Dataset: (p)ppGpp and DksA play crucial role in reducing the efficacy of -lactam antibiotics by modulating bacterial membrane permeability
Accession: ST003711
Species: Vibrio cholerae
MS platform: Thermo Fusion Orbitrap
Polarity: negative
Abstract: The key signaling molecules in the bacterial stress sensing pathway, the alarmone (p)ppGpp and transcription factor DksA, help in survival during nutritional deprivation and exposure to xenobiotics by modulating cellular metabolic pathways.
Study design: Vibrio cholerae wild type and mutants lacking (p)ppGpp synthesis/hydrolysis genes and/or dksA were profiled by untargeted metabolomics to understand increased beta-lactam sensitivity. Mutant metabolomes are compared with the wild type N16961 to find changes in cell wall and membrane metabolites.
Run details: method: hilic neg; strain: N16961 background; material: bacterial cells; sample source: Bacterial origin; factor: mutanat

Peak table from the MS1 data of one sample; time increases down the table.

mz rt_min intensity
508.665 5.17 7.2e3
584.594 5.17 6.3e3
155.002 5.20 5.1e4
406.630 5.20 3.5e4
155.046 5.20 1.6e4
185.057 5.20 1.6e4
182.834 5.23 5.2e4
184.831 5.23 4.6e4
155.866 5.23 3.4e4
408.627 5.23 3.2e4
482.559 5.23 3.1e4
216.051 5.23 3.0e4
173.009 5.23 2.9e4
480.562 5.23 2.7e4
484.557 5.23 2.2e4
410.624 5.23 2.0e4
556.492 5.23 1.9e4
558.490 5.23 1.9e4
554.495 5.23 1.5e4
764.314 5.23 1.3e4
159.030 5.23 1.1e4
486.554 5.23 1.1e4
990.106 5.23 1.1e4
560.487 5.23 1.1e4
127.051 5.23 1.0e4
986.111 5.23 9.7e3
988.109 5.23 9.1e3
478.565 5.23 9.0e3
970.137 5.23 8.8e3
412.622 5.23 7.1e3
628.428 5.23 7.1e3
694.375 5.23 7.0e3
263.890 5.23 6.7e3
766.311 5.23 6.6e3
178.943 5.23 6.4e3
256.822 5.23 5.9e3
153.868 5.26 5.2e4
347.077 5.26 4.0e4
221.976 5.26 2.0e4
206.002 5.26 1.7e4
246.021 5.26 1.6e4
349.074 5.26 1.5e4
232.005 5.26 1.2e4
316.134 5.26 9.0e3
634.420 5.26 8.6e3
82.972 5.26 8.2e3
169.087 5.26 6.9e3
780.288 5.26 6.3e3
199.098 5.26 5.9e3
119.947 5.29 4.0e4
466.585 5.29 3.0e4
690.380 5.29 1.8e4
542.515 5.29 1.8e4
598.477 5.29 1.7e4
616.448 5.29 1.7e4
359.194 5.29 1.6e4
298.177 5.29 1.4e4
672.410 5.29 1.3e4
618.446 5.29 1.1e4
241.967 5.29 1.0e4
172.842 5.29 1.0e4
277.914 5.29 9.6e3
100.040 5.29 9.4e3
974.132 5.29 9.2e3
954.163 5.29 8.3e3
213.880 5.29 7.5e3
968.140 5.29 7.0e3
678.401 5.29 6.9e3
146.966 5.29 6.3e3
243.964 5.29 6.0e3
112.015 5.29 5.0e3
136.040 5.29 4.7e3
314.726 5.32 4.0e4
259.816 5.32 2.6e4
464.588 5.32 2.6e4
392.653 5.32 2.5e4
540.518 5.32 2.2e4
244.130 5.32 2.1e4
203.104 5.32 2.0e4
166.833 5.32 1.9e4
329.153 5.32 1.8e4
448.614 5.32 1.7e4
688.384 5.32 1.7e4
221.971 5.32 1.7e4
468.582 5.32 1.7e4
184.020 5.32 1.5e4
674.407 5.32 1.4e4
676.404 5.32 1.4e4
692.378 5.32 1.2e4
275.917 5.32 1.1e4
612.454 5.32 1.0e4
544.513 5.32 9.8e3
686.386 5.32 9.3e3
219.845 5.32 8.4e3
280.938 5.32 8.3e3
221.843 5.32 8.1e3
246.785 5.32 7.6e3
419.096 5.32 7.1e3
296.729 5.32 6.8e3
746.343 5.32 5.9e3
